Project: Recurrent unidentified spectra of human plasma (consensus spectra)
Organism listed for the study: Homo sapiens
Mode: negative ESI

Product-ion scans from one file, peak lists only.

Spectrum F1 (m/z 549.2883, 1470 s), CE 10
548.3659|15, 549.2877|1000, 549.3768|80, 549.4496|31

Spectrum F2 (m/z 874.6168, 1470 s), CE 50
78.9589|201, 89.0242|1000, 96.9596|21, 116.9279|44, 168.0426|58, 279.2326|127, 283.2637|64

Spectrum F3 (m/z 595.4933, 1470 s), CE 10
112.9846|10, 595.4909|1000

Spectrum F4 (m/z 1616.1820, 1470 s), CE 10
112.9852|38, 770.5720|87, 828.5756|33, 829.5775|45, 830.5897|1000, 831.5918|287, 832.5990|36

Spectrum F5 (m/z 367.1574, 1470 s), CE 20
96.9592|32, 304.2711|9, 322.2822|53, 367.1571|1000

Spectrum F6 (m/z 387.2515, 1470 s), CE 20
89.0247|87, 90.0281|19, 313.2381|75, 314.2416|346, 315.2444|93, 343.2268|9, 343.2636|13, 387.2509|1000

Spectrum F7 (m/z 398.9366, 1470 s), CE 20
398.2081|14, 398.2349|8, 398.3719|30, 398.9362|1000, 399.3116|71, 399.3473|16, 399.3752|5

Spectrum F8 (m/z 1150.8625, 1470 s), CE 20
279.2335|29, 290.0888|22, 321.2809|24, 365.2702|1000, 366.2738|79

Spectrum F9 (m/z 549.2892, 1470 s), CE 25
171.1030|11, 255.2333|7, 283.2648|21, 284.2680|7, 480.3092|15, 481.3127|9, 487.3786|7, 531.3694|7, 549.2885|1000

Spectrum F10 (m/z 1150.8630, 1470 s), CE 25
279.2337|70, 283.2651|23, 290.0896|22, 319.2649|38, 321.2807|109, 347.2599|32, 365.2703|1000, 366.2738|61

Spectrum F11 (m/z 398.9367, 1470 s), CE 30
79.9578|11, 98.9561|9, 311.2385|5, 325.2747|30, 398.9362|1000

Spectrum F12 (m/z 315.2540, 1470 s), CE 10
268.9829|11, 315.2537|1000

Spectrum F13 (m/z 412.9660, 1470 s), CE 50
68.9957|29, 96.9603|240, 118.9927|847, 168.9894|1000, 218.9862|98

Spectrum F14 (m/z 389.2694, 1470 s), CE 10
345.2795|39, 389.2692|1000

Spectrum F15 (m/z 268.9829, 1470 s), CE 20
118.9924|402, 126.9047|26, 246.9809|10, 268.9827|1000

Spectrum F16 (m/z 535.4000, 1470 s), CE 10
368.9367|13, 535.3997|1000

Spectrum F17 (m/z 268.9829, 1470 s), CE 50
68.9955|105, 79.9571|25, 118.9923|305, 126.9047|1000, 189.0916|24

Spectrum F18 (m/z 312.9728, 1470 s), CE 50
57.0342|25, 68.9956|122, 74.0245|27, 74.9905|69, 91.0219|170, 93.0011|140, 118.9923|1000, 126.9046|34, 127.1125|43, 171.1022|52, 183.0119|352, 184.0149|293, 185.0079|183, 185.0233|26, 249.2220|34, 251.2379|441, 295.2276|75

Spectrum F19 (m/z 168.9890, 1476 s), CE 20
78.9585|46, 81.9359|9, 97.0652|13, 125.0239|6, 125.0965|29, 125.9618|32, 148.0217|46, 150.0082|28, 150.9879|18, 151.0055|25, 166.0122|19, 168.9890|1000

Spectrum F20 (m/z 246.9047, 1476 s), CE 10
245.9113|53, 246.9045|1000

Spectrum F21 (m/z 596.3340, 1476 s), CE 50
78.9596|21, 149.0977|30, 152.9962|28, 193.1601|227, 194.1635|112, 205.1601|83, 206.1635|47, 219.0904|358, 220.0938|158, 233.1550|20, 276.1608|1000, 277.1642|652, 278.1669|87, 283.2647|22

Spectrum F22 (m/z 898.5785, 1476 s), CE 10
112.9850|1000

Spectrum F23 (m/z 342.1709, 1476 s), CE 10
341.2108|10, 341.2696|18, 341.3052|9, 342.1706|1000

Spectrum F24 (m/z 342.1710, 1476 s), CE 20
341.2113|6, 341.2697|5, 341.3058|7, 342.1709|1000

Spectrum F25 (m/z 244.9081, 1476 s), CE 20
244.9079|1000, 245.0670|6

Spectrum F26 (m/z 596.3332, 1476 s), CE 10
595.3780|6, 596.3325|1000

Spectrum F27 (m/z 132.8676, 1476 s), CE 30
71.0134|5, 132.8675|1000

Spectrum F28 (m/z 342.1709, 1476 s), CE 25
341.2094|13, 341.2692|10, 341.3056|9, 342.1708|1000

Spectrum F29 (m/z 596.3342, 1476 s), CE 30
89.0251|28, 152.9964|34, 276.1609|1000, 277.1643|939, 278.1669|136, 319.1667|22, 320.1702|23, 362.1724|21, 363.1757|23

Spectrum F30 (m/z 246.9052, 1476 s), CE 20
245.9118|54, 246.9050|1000

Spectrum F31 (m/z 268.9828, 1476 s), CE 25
118.9924|1000, 126.9049|120, 268.9828|515

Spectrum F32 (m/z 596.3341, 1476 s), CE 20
89.0250|252, 152.9963|47, 200.9550|24, 276.1608|1000, 277.1642|911, 278.1670|86, 319.1668|26, 320.1694|35, 362.1721|26, 363.1755|27, 494.3609|29

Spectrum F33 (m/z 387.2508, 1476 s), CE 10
343.2261|6, 343.2637|18, 379.1403|5, 387.2511|1000

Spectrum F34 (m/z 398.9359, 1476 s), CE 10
398.2079|23, 398.9356|1000, 399.3473|6

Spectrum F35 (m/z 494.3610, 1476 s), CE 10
493.3496|16, 494.3606|1000

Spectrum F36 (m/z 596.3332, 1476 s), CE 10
61.9877|94, 89.0237|381, 112.9842|53, 200.9536|216, 276.1599|1000, 277.1631|946, 494.3599|59

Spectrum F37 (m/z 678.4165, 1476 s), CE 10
295.2268|8, 297.2431|5, 380.1646|10, 632.5978|10, 678.4158|1000

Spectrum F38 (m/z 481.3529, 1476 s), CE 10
255.2326|23, 481.3520|1000

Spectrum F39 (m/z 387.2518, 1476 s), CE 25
101.0607|12, 245.1518|10, 251.1286|6, 263.1627|7, 314.2418|12, 343.2274|8, 343.2640|29, 369.2436|8, 387.2516|1000

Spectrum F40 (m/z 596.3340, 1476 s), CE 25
276.1603|1000, 277.1638|80, 310.2831|22, 319.1662|36, 362.1720|23, 596.3335|566

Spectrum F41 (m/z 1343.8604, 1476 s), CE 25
171.1025|1000, 172.1054|45, 185.1180|60, 255.2328|378, 256.2355|34, 480.3091|95, 634.4079|446, 635.4120|84

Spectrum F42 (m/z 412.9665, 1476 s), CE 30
78.9595|128, 118.9930|156, 168.9897|1000, 218.9865|244, 281.0704|58, 368.9758|42, 369.2798|27, 394.3036|47, 395.3155|45

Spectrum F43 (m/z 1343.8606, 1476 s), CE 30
168.0425|24, 171.1024|1000, 172.1055|51, 185.1180|42, 255.2328|379, 256.2364|25, 480.3085|67, 634.4075|52

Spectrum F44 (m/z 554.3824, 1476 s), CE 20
494.3609|1000, 495.3643|194

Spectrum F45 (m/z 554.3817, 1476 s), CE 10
494.3604|929, 495.3636|167, 554.3809|1000

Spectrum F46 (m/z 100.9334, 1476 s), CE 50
83.9306|1000, 100.9333|66

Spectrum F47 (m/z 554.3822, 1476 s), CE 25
494.3608|1000, 495.3642|199

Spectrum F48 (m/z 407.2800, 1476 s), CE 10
185.1180|50, 407.2795|1000

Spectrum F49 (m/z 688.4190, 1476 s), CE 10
112.9844|8, 193.0859|16, 211.0967|7, 225.1123|23, 255.2320|17, 629.3447|16, 688.4182|1000

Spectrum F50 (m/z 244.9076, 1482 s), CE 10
244.9075|1000

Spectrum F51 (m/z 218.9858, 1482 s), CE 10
172.0876|8, 196.9837|47, 218.9857|1000

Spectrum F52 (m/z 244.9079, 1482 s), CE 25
244.9078|1000

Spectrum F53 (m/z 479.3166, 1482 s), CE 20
255.2330|30, 283.2643|6, 435.3476|7, 479.3156|1000

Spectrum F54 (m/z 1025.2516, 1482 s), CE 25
74.9912|28, 91.0225|398, 93.0018|40, 149.0098|118, 165.0411|1000, 166.0400|20, 223.0286|482, 224.0284|21, 238.0778|143, 239.0596|200, 239.0754|37, 297.0473|54

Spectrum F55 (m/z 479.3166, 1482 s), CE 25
224.0695|5, 233.1549|14, 255.2331|57, 283.2644|8, 435.3479|9, 479.3159|1000

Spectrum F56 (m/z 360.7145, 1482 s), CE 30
126.9049|284, 182.0583|58, 195.0661|128, 196.0739|251, 221.1544|64, 223.0611|78, 233.1181|62, 235.1337|46, 247.1338|113, 248.1052|118, 251.1288|131, 265.1444|258, 292.1314|61, 317.1753|56, 317.2488|57, 317.2845|59, 343.1912|114, 360.7143|1000

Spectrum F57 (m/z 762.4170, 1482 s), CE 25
112.9865|1000, 255.2338|29, 301.2177|48, 303.2335|68, 701.5589|24

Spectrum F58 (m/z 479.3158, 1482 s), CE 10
478.3244|7, 478.3600|5, 479.3148|1000

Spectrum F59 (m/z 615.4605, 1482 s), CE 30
61.9879|7, 78.9581|15, 171.1012|6, 222.0867|15, 224.0613|53, 262.9750|7, 282.9809|6, 335.2197|16, 481.2988|10, 482.2938|33, 483.2955|30, 615.4599|1000

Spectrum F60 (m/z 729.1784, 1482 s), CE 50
61.9888|45, 74.9915|77, 78.9598|583, 89.0249|38, 91.0228|383, 93.0020|109, 140.0120|42, 149.0101|838, 165.0414|562, 168.0435|141, 223.0289|400, 241.2178|436, 242.2209|33, 279.2334|1000, 280.2367|294, 281.2487|196, 282.2527|47, 464.2866|37

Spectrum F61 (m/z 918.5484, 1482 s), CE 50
68.9950|131, 78.9583|270, 84.9898|20, 102.9477|25, 112.9848|1000, 116.9276|49, 126.9038|26, 136.9085|31, 152.9036|27, 152.9948|27, 168.0420|25, 211.9407|29, 255.2324|98, 281.2476|22, 283.2636|60

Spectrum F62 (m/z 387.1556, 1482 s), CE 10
387.1554|1000

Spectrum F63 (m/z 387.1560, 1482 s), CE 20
387.1558|1000

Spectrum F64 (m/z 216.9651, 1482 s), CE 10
216.0767|9, 216.9651|1000, 217.0504|15, 217.0626|5, 217.0860|28, 217.1078|9, 217.1221|20, 217.1592|15

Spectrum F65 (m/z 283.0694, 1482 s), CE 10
262.9753|14, 283.0693|1000

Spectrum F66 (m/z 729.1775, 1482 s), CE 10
91.0216|57, 165.0401|1000, 166.0391|41, 223.0276|33, 239.0589|293, 297.0462|38, 313.0775|255, 314.0780|34

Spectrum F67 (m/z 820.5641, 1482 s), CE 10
112.9847|20, 279.2322|26, 768.5521|77, 769.5545|69, 769.6212|8, 770.5680|327, 771.5702|53, 820.5597|1000

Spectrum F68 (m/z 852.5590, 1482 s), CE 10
112.9847|23, 277.1439|31, 325.1837|24, 369.1734|66, 370.1757|12, 391.2250|91, 409.2350|122, 410.2391|43, 433.2360|45, 721.4652|20, 791.5413|21, 792.5403|342, 793.5457|73, 852.5629|1000

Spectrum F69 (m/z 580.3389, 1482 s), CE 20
112.9856|6, 115.0403|58, 116.0431|11, 223.0012|22, 225.0074|8, 276.1606|99, 277.1630|6, 283.2639|12, 284.2672|7, 297.0381|10, 358.9931|17, 362.1720|274, 363.1753|25, 520.3768|23, 580.3385|1000

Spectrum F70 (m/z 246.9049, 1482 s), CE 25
245.9113|48, 246.9048|1000

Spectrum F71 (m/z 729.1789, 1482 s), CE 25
91.0224|78, 165.0410|287, 168.0433|29, 223.0285|57, 239.0598|36, 241.2174|312, 242.2208|46, 279.2330|1000, 280.2364|186, 281.2492|71, 466.2938|29

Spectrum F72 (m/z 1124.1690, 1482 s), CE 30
103.9206|47, 219.9684|318, 220.9763|424, 234.9916|77, 291.9915|43, 292.9988|58, 293.9871|895, 294.9951|1000, 295.9973|51, 309.0108|50, 339.2000|385, 366.9946|50, 368.0055|546, 369.0136|778, 370.0150|57, 442.0243|173, 443.0314|104, 813.1257|115

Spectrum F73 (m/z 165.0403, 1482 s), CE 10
121.0291|19, 149.0091|295, 150.0080|10, 165.0404|1000

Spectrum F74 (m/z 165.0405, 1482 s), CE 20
74.9906|25, 93.0011|47, 149.0092|1000, 150.0081|30, 165.0405|276
